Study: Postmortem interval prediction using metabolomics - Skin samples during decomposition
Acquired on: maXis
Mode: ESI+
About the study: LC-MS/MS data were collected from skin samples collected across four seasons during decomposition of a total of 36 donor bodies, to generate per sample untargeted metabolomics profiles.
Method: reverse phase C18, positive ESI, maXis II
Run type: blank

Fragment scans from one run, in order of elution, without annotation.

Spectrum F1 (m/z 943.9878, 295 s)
337.0999 (13), 365.1436 (17), 409.0322 (19), 457.0237 (18), 531.1548 (9), 552.9250 (12), 569.2538 (6), 580.5479 (7), 593.0090 (8), 618.4041 (16), 633.9323 (5), 635.3957 (13), 668.9670 (10), 700.8956 (15), 707.0233 (15), 720.8407 (12), 943.9822 (100)

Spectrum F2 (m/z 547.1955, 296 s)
233.0766 (11), 337.0250 (4), 337.1026 (100), 338.1074 (30), 339.1141 (3)

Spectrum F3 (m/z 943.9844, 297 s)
149.8884 (8), 246.0010 (9), 260.0089 (14), 273.0072 (17), 289.0077 (11), 305.1956 (18), 389.0267 (10), 442.1163 (15), 451.0555 (7), 463.0278 (14), 477.9793 (12), 507.1146 (11), 519.2582 (11), 555.0999 (12), 595.0815 (10), 600.3674 (11), 625.0163 (10), 635.3134 (6), 664.3701 (5), 731.4396 (10), 732.2453 (14), 746.0076 (8), 902.0186 (5), 919.0370 (11), 924.1507 (6), 942.1150 (6), 943.9719 (100)

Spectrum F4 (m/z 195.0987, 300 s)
162.1724 (100)

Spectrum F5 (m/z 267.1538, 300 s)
243.0504 (4), 245.0499 (7), 249.1501 (8), 267.1555 (100)

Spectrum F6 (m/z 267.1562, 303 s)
189.1220 (26), 196.9918 (24), 232.1288 (15), 267.1523 (100)

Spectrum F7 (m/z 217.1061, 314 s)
105.0283 (52), 160.9853 (18), 162.0013 (22), 197.0139 (14), 213.0010 (16), 215.0159 (49), 217.1070 (100)

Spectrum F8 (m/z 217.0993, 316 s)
105.0363 (100), 106.0322 (20), 178.9822 (21), 178.9966 (23), 186.0403 (21), 199.1413 (57), 207.0369 (24), 215.0369 (49)

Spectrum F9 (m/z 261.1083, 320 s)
87.0364 (7), 190.9568 (5), 245.2100 (6), 261.1046 (100)

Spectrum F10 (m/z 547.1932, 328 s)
233.0750 (14), 337.0399 (5), 337.1034 (100), 338.0594 (3), 338.1042 (15)

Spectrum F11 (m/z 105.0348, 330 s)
95.0518 (21), 105.0354 (100)

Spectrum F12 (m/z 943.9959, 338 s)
257.1334 (9), 316.7970 (13), 355.0879 (15), 365.0528 (7), 365.1562 (10), 381.3504 (10), 476.2255 (6), 540.6331 (9), 549.1511 (6), 630.1491 (6), 663.2756 (5), 664.3584 (7), 690.0203 (5), 734.4435 (10), 877.4146 (4), 943.9919 (100)

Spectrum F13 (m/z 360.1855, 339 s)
105.0270 (7), 163.0407 (10), 163.0752 (100), 164.0788 (18), 164.9734 (6), 183.0157 (9), 221.0268 (15), 250.1335 (5), 315.1909 (13), 321.2499 (8), 339.2091 (10), 343.1449 (8), 344.1288 (9)

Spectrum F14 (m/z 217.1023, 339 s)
89.0433 (5), 105.0106 (31), 105.0351 (60), 149.0282 (12), 201.1505 (15), 207.0588 (19), 215.0001 (17), 217.1053 (100)

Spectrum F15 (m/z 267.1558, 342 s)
81.0650 (100), 82.9248 (40), 98.9950 (26), 155.1017 (57), 165.1269 (94), 173.0919 (84), 210.1009 (75), 233.0683 (37), 250.1689 (82), 251.1681 (50), 265.1494 (88)

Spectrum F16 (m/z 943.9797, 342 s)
266.8180 (50), 331.0458 (71), 337.0720 (53), 341.1987 (48), 381.9052 (60), 385.1800 (100), 473.0482 (47), 501.0800 (71), 516.1894 (37), 536.2327 (45), 536.9509 (76), 572.1503 (84), 600.1537 (58), 629.8762 (52), 637.3681 (60), 781.9825 (60), 787.1207 (18), 791.0776 (24), 923.1464 (61)

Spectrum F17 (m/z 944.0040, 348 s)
249.1083 (10), 288.1858 (9), 288.9214 (16), 319.9710 (13), 337.0185 (11), 337.0481 (7), 337.1022 (11), 391.0806 (10), 456.3139 (7), 467.0804 (8), 469.0670 (11), 534.2913 (5), 626.9078 (6), 631.0275 (5), 634.8174 (21), 635.2038 (8), 642.1932 (6), 704.9285 (11), 728.4650 (8), 935.2083 (5), 943.9921 (100)

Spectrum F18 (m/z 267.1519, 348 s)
155.8709 (14), 231.2174 (54), 265.1584 (100)

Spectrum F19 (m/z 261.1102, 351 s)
93.6505 (8), 134.1051 (11), 240.3464 (2), 261.1086 (100)

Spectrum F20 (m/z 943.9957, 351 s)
185.0921 (43), 217.0752 (73), 270.1201 (49), 287.3008 (18), 308.1407 (51), 330.0417 (67), 334.0708 (70), 337.1037 (100), 341.1750 (35), 346.9873 (39), 357.1972 (41), 365.0917 (43), 378.2083 (51), 394.7636 (52), 576.2578 (37), 579.9237 (66), 629.0842 (30), 663.3505 (80), 749.0380 (42), 768.5120 (39), 849.0804 (43)

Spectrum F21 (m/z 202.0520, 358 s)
85.1039 (91), 87.0354 (75), 95.0888 (100), 104.0567 (66), 165.0900 (52), 178.9660 (57), 185.1325 (22)

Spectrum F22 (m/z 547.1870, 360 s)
233.0871 (18), 234.0806 (7), 238.0919 (3), 337.1056 (100), 338.1049 (15)

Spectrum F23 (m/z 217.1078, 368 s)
105.0326 (100), 105.0889 (6), 160.0717 (13), 183.0929 (24), 197.0078 (24), 199.1508 (33), 215.0263 (26)

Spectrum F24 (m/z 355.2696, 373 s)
106.0176 (42), 117.0758 (55), 163.0567 (55), 171.8062 (18), 234.0772 (47), 248.0774 (47), 313.2924 (36), 314.2914 (24), 331.2361 (34), 331.3018 (32), 332.3040 (43), 334.1324 (29), 353.2612 (14), 353.2910 (100)

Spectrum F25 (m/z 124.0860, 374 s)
123.0919 (16), 124.0877 (100), 124.4427 (8)

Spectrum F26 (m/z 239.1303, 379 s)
109.1041 (18), 117.0892 (20), 163.0784 (100), 217.0707 (19)

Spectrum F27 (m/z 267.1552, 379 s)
81.4899 (100)

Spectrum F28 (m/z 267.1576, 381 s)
123.1168 (15), 245.0162 (18), 250.0603 (15), 265.1272 (14), 265.2372 (9), 267.1548 (100)

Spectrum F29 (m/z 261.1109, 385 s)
260.7954 (7), 261.1080 (100), 261.2322 (8)

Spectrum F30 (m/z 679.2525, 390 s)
337.1026 (54), 338.1051 (12), 365.0501 (4), 365.1345 (100), 366.1409 (25), 367.1381 (5)

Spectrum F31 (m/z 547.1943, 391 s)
233.0736 (12), 261.1088 (4), 337.0306 (7), 337.0992 (100), 338.1007 (14), 339.1083 (4)

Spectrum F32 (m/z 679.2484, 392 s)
337.0418 (5), 337.1025 (41), 338.1026 (7), 365.1353 (100), 366.1426 (17)

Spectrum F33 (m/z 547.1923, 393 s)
233.0798 (14), 336.9985 (4), 337.1071 (100), 338.1110 (18), 339.1143 (6)

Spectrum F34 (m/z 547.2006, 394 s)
233.0846 (12), 337.0182 (6), 337.1010 (100), 338.1115 (18)

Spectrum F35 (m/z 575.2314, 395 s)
177.9140 (7), 185.0207 (6), 231.0599 (7), 233.0790 (13), 243.0802 (11), 258.0734 (9), 261.0813 (8), 261.1103 (56), 262.1177 (16), 263.0630 (6), 263.0788 (7), 267.8578 (8), 309.1931 (7), 309.7317 (9), 312.0621 (6), 337.0334 (6), 337.1057 (100), 337.9895 (5), 338.0860 (7), 358.8401 (6), 365.0911 (21), 365.1361 (88), 366.1138 (18), 366.1435 (31), 367.1220 (4), 367.1481 (10), 402.9197 (5)

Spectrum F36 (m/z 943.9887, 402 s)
177.0502 (85), 186.1043 (34), 303.1944 (87), 407.0968 (70), 486.2598 (81), 533.3002 (47), 560.2546 (100), 567.2506 (72), 760.4595 (30), 771.2811 (30), 906.8911 (60)

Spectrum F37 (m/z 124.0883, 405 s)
123.0467 (10), 123.0892 (9), 123.7625 (6), 124.0863 (100)

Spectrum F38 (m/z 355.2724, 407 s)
172.1137 (6), 222.0538 (22), 331.2860 (21), 331.3139 (20), 353.1998 (17), 355.2771 (100)

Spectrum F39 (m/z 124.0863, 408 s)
84.9642 (14), 124.0879 (100)

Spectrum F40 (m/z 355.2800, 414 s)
117.0654 (26), 153.1261 (17), 230.1392 (28), 240.0195 (6), 252.2646 (21), 275.2185 (7), 285.0366 (11), 293.1327 (8), 321.1989 (11), 331.3009 (53), 332.2864 (18), 355.2772 (100)

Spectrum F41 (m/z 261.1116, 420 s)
261.0744 (11), 261.1100 (100), 261.5780 (1)

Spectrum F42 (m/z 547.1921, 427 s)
231.0137 (5), 233.0342 (5), 233.0813 (15), 234.0481 (4), 267.0117 (4), 280.1717 (4), 337.0081 (9), 337.1044 (100), 338.0583 (3), 338.1091 (22), 339.1131 (6), 351.1101 (3), 355.0746 (4), 365.1412 (5), 366.1270 (6)

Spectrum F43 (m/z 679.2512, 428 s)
337.1036 (48), 338.1088 (12), 365.1353 (100), 366.1395 (24)

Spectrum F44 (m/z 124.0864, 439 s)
77.6919 (2), 101.8023 (2), 124.0861 (100)

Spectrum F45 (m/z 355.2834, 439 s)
99.0655 (47), 112.1209 (23), 117.0680 (66), 313.3132 (37), 314.2880 (31), 331.2991 (100), 332.3163 (93), 333.2953 (35), 349.2973 (54)

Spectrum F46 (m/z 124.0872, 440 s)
124.0601 (14), 124.0880 (100)

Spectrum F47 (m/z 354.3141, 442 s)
90.9797 (23), 100.9820 (21), 121.0651 (10), 194.9531 (15), 233.0833 (19), 237.0961 (16), 263.2439 (23), 285.2489 (20), 319.0500 (21), 322.9812 (19), 331.2996 (100), 332.3049 (45), 352.1676 (20)

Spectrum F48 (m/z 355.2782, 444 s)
98.9624 (17), 107.0506 (19), 111.0629 (11), 131.0865 (22), 166.0818 (17), 167.1257 (13), 233.0835 (11), 241.0419 (15), 247.0397 (19), 265.2507 (15), 309.0113 (7), 313.2938 (13), 314.2859 (14), 319.2130 (24), 331.2720 (52), 331.2922 (63), 332.2534 (16), 332.2949 (30), 335.3026 (8), 338.2771 (15), 339.2899 (16), 349.2818 (10), 349.3116 (10), 353.0376 (9), 353.1321 (23), 353.2590 (6), 353.2928 (25), 355.2789 (100)

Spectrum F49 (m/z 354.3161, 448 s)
98.9875 (27), 113.0810 (47), 129.0783 (21), 191.1593 (17), 222.0558 (15), 233.0722 (30), 245.2149 (24), 313.2657 (18), 313.2957 (12), 315.2372 (12), 331.2945 (100), 332.3177 (16), 350.3172 (20), 354.3122 (28)

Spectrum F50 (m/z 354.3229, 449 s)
96.0183 (24), 98.9865 (33), 117.0639 (31), 195.0541 (22), 217.0808 (25), 222.0527 (17), 230.1337 (12), 230.1561 (22), 231.1392 (18), 235.1389 (20), 241.1677 (14), 245.2274 (20), 253.2865 (21), 257.1971 (29), 313.2792 (32), 329.0381 (11), 331.1636 (16), 331.2457 (13), 331.3010 (83), 331.6729 (24), 333.0131 (24), 333.3123 (28), 349.3204 (27), 352.0783 (12), 354.3217 (100)

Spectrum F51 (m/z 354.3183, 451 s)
113.0724 (15), 141.1529 (4), 142.1710 (15), 183.1024 (7), 225.0659 (6), 276.7190 (17), 313.2939 (34), 330.8838 (13), 331.2228 (17), 331.2527 (20), 331.3022 (70), 332.2981 (26), 338.3458 (13), 349.2448 (10), 354.3202 (100)
